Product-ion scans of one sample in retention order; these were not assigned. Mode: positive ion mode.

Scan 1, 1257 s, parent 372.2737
268.001 999
356.066 811
251.972 426
73.048 293
267.005 239
266.991 210
251.958 203
223.940 166
250.968 158
282.042 157

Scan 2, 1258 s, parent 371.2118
266.999 999
250.968 582
73.048 349
355.067 348
281.051 288
248.993 212
265.017 159
222.938 92
335.195 83
207.027 77

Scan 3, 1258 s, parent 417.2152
371.214 999
335.188 316
353.194 90
353.215 84
209.081 83
237.073 49
317.169 40
139.041 30
195.109 27
195.076 27

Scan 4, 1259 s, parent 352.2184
352.224 999
200.075 153
334.219 132
282.158 121
334.209 106
168.048 94
204.102 82
101.060 15

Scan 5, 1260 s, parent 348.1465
330.224 999
302.174 425
295.228 420
302.144 319
143.853 293
234.086 280
302.128 212
190.090 168
109.097 64
103.056 62

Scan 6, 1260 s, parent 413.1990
301.139 999
367.167 591
377.211 479
254.151 328
349.158 307
267.089 269
168.086 160
72.083 140
367.189 79
349.174 77

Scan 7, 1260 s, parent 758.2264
355.069 999
758.225 973
281.046 830
341.009 784
429.101 586
281.056 474
221.090 105

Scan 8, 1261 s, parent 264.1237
218.116 999
207.032 337
164.070 233
84.963 180
162.059 99
190.998 72
56.966 59
176.079 35

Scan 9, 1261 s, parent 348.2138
234.067 999
270.152 495
241.176 468
129.030 228
151.106 123

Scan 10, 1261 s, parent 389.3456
267.998 999
356.078 899
250.962 778
266.988 413
372.096 402
266.013 194
251.967 165
207.022 129
207.037 129
73.051 127

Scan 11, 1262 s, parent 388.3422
267.000 999
355.067 941
250.969 623
265.018 370
73.048 296
281.050 246
129.055 197
371.096 167
289.252 159
138.101 149

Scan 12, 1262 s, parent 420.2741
124.037 999
285.111 983
327.125 574
165.092 408
149.026 323
373.168 307
357.252 300
303.217 276
95.051 206
233.162 162

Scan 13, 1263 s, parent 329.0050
98.983 999
80.973 309
131.091 280
283.113 247
115.051 210
86.097 182
111.079 155
147.120 119
93.067 95
79.053 87

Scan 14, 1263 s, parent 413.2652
413.264 999
220.137 454
120.084 205
248.132 161
367.181 130
189.014 93
301.127 89
220.126 76
170.999 67
72.083 58

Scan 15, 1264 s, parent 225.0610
209.029 999
192.999 701
194.074 184
190.996 81
118.998 64
191.017 61
77.041 51
70.957 49
84.961 40
105.034 30

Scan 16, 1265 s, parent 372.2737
267.997 999
251.968 547
266.999 426
356.067 374
73.050 332
250.967 233
281.047 171
266.021 167
282.051 150
249.992 121

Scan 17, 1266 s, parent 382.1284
244.095 999
170.098 125
216.096 123
214.087 96
188.110 65
327.967 65
146.099 58
186.085 49
153.071 44
283.069 40

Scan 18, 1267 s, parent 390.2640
390.262 999
357.070 414
372.248 385
197.134 173
319.223 146
355.236 135
283.050 86
269.007 67
357.056 58
306.165 54

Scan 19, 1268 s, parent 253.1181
193.123 999
94.031 714
122.025 658
86.096 494
207.115 406
66.041 305
123.047 208
67.057 180
81.034 113
207.105 90

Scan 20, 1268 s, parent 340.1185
141.068 999
169.064 826
181.076 808
197.066 482
115.052 405
154.063 405
231.141 391
209.067 149
151.051 42
149.090 42

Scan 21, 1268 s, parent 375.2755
270.996 999
95.090 253
268.988 142
107.085 90
303.234 75
73.045 74
186.096 59
165.090 56
147.119 53
121.098 48

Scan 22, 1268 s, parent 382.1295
244.098 999
382.131 647
216.104 150
215.090 73
198.091 60
214.083 47
200.073 40
182.097 38
354.133 27
70.064 24

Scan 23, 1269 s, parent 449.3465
359.295 999
137.044 653
377.315 361
211.150 360
131.084 355
325.116 336
149.064 303
91.054 296
187.139 254
135.119 144

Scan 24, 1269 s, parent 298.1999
282.048 999
249.988 819
266.019 468
208.032 334
206.008 253
203.999 158
281.047 148
191.997 138
180.010 118
74.052 95

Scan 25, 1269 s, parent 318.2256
272.178 999
216.108 890
237.179 777
265.179 658
145.108 446
219.184 399
159.077 297
211.132 293
197.137 283
95.088 262

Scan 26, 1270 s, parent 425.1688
407.262 999
149.022 151

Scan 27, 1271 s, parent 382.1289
244.097 999
382.133 291
216.104 233
147.038 90
186.082 69
354.127 64
188.108 56
364.203 52
268.094 50
214.086 40

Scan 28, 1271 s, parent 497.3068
497.306 999
317.244 94
479.283 58
162.094 34
99.115 26
316.218 24

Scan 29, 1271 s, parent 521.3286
521.330 999
323.256 866
281.050 587
408.231 354
362.234 333
341.273 323
149.128 321
109.072 91

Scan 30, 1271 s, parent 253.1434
207.112 999
193.120 758
123.047 312
94.031 256
148.905 242
151.043 163
86.095 153
93.074 144
137.061 116
206.999 95

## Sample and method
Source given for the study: vinegar
Mass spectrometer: Agilent 5977B,  TripleTOF5600
Material: commercial vinegar
Study: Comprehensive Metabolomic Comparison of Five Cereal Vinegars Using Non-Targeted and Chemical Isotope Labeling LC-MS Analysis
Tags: GC-MS, LC-MS
Accession: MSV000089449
